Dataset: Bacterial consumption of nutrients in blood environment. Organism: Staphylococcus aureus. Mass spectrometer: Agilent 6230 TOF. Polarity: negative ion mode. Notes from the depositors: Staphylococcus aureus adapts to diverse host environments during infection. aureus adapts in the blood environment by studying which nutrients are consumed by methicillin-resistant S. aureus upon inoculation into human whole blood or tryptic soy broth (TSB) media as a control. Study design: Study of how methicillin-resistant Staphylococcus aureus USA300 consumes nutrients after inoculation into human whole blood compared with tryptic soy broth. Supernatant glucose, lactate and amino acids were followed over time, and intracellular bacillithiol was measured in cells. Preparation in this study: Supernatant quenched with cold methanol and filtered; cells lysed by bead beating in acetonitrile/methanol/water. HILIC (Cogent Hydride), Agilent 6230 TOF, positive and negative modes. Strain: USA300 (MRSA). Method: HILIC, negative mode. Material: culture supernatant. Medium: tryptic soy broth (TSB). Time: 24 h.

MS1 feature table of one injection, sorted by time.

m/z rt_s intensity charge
832.462 253 5.4e3 -
353.145 254 4.0e4 -
408.185 254 3.7e4 -
251.029 254 3.6e4 -
444.177 254 3.1e4 -
538.358 254 3.1e4 1
324.110 254 3.1e4 -
331.150 254 1.7e4 -
422.192 254 1.7e4 -
175.981 254 1.3e4 -
514.244 254 8.4e3 -
557.271 254 8.0e3 -
656.298 254 7.8e3 -
128.034 254 7.8e3 -
543.243 254 7.0e3 -
605.258 254 6.1e3 -
244.043 254 5.5e3 -
667.397 254 5.1e3 -
200.045 255 4.4e4 -
92.927 255 1.9e4 -
439.271 255 1.7e4 -
192.939 255 1.6e4 -
220.070 255 1.3e4 -
483.192 255 1.2e4 -
530.234 255 1.0e4 -
472.225 255 9.1e3 -
321.106 255 8.7e3 -
333.144 255 7.4e3 -
737.448 255 7.3e3 -
452.243 255 5.7e3 -
306.919 255 5.3e3 -
208.934 256 4.1e4 -
574.328 256 2.8e4 1
206.056 256 2.5e4 -
263.997 256 2.4e4 -
146.964 256 1.8e4 -
466.140 256 1.7e4 -
139.014 256 1.7e4 -
263.102 256 1.5e4 -
239.057 256 1.3e4 -
711.331 256 1.2e4 1
311.107 256 1.2e4 -
495.225 256 1.1e4 -
308.098 256 1.0e4 -
413.204 256 1.0e4 -
534.292 256 9.9e3 -
397.165 256 9.6e3 -
491.245 256 9.5e3 -
519.222 256 8.9e3 -
269.137 256 8.7e3 -
431.179 256 8.2e3 -
460.176 256 7.8e3 -
606.299 256 7.3e3 -
177.064 256 7.2e3 -
164.011 256 7.0e3 -
548.287 256 6.9e3 -
747.403 256 5.2e3 -
396.170 257 2.8e4 -
243.133 257 1.9e4 -
456.212 257 1.6e4 -
649.512 257 1.4e4 -
266.115 257 1.4e4 -
735.452 257 1.4e4 -
251.107 257 1.2e4 -
299.082 257 1.1e4 -
468.138 257 8.4e3 -
210.074 257 8.1e3 -
542.290 257 7.9e3 -
589.314 257 7.6e3 -
264.996 257 7.1e3 -
503.255 257 7.0e3 -
171.064 257 6.5e3 -
677.544 257 6.2e3 -
580.277 257 6.0e3 -
157.976 257 5.9e3 -
611.293 257 5.8e3 -
370.086 258 2.6e4 -
436.234 258 2.2e4 -
119.946 258 2.0e4 -
301.137 258 1.8e4 -
302.082 258 1.7e4 -
555.238 258 1.5e4 -
291.100 258 1.4e4 -
320.126 258 1.2e4 -
194.929 258 1.1e4 -
166.061 258 1.1e4 -
409.177 258 9.8e3 -
372.085 258 9.5e3 -
556.300 258 9.5e3 -
355.110 258 9.0e3 -
318.119 258 8.7e3 -
121.943 258 8.1e3 -
383.158 258 7.7e3 -
279.993 258 6.7e3 -
154.971 258 6.6e3 -
313.090 258 5.9e3 -
209.933 258 5.7e3 -
432.191 258 5.6e3 -
545.229 258 5.5e3 -
178.026 259 3.2e4 -
116.927 259 3.1e4 -
477.254 259 2.4e4 -
142.050 259 2.3e4 -
370.146 259 2.1e4 -
469.214 259 2.0e4 -
287.139 259 2.0e4 -
140.985 259 1.9e4 -
596.284 259 1.9e4 -
451.223 259 1.9e4 -
218.040 259 1.8e4 -
513.239 259 1.8e4 -
256.045 259 1.7e4 -
407.175 259 1.6e4 -
242.034 259 1.6e4 -
316.150 259 1.6e4 -
202.044 259 1.5e4 -
405.199 259 1.4e4 -
311.110 259 1.2e4 -
146.028 259 9.9e3 -
197.963 259 9.8e3 -
592.278 259 7.9e3 -
226.068 259 7.7e3 -
652.329 259 7.2e3 -
201.048 259 7.1e3 -
588.310 259 6.6e3 -
504.248 259 6.1e3 -
399.256 259 6.0e3 -
117.018 259 5.8e3 -
440.291 259 5.2e3 -
330.169 260 2.9e4 -
467.217 260 2.8e4 -
511.235 260 2.0e4 -
456.191 260 1.7e4 -
500.197 260 1.1e4 -
180.024 260 1.1e4 -
369.160 260 1.0e4 -
316.044 260 8.4e3 -
560.299 260 7.7e3 -
650.515 260 7.0e3 -
286.947 260 6.6e3 -
591.283 260 5.5e3 -
831.461 260 5.2e3 -
437.232 261 3.2e4 -
382.184 261 2.6e4 -
426.177 261 2.5e4 -
319.120 261 2.0e4 -
480.259 261 1.6e4 -
456.244 261 1.5e4 -
170.943 261 1.4e4 -
255.026 261 1.3e4 -
273.135 261 1.2e4 -
357.117 261 1.2e4 -
248.049 261 1.1e4 -
515.234 261 8.8e3 -
438.224 261 8.3e3 -
306.018 261 7.6e3 -
378.917 261 6.2e3 -
733.384 261 5.8e3 -
230.011 262 3.2e4 -
531.243 262 2.9e4 1
481.242 262 2.1e4 -
365.173 262 1.9e4 -
428.180 262 1.6e4 -
303.145 262 1.5e4 -
441.197 262 1.4e4 -
360.181 262 1.2e4 -
446.213 262 1.1e4 -
466.252 262 1.1e4 -
496.291 262 8.4e3 -
257.938 262 8.0e3 -
508.245 262 7.6e3 -
238.931 262 6.6e3 -
522.179 262 6.4e3 -
602.287 262 6.2e3 -
533.230 262 6.1e3 -
244.033 262 5.3e3 -
590.299 262 5.3e3 -
208.971 263 4.5e4 -
289.138 263 4.4e4 -
219.044 263 1.8e4 -
395.168 263 1.5e4 -
300.168 263 1.4e4 -
472.214 263 1.3e4 -
514.282 263 9.2e3 -
502.252 263 8.2e3 -
534.285 263 7.8e3 -
506.249 263 7.7e3 -
403.136 264 2.2e4 -
405.192 264 1.2e4 -
397.164 264 8.6e3 -
486.228 264 8.5e3 -
564.307 264 6.5e3 -
411.115 264 6.4e3 -
306.122 264 6.2e3 -
536.279 264 5.7e3 -
316.946 264 5.2e3 -
488.281 265 2.5e4 -
443.239 265 2.3e4 -
478.213 265 2.0e4 -
291.089 265 1.7e4 -
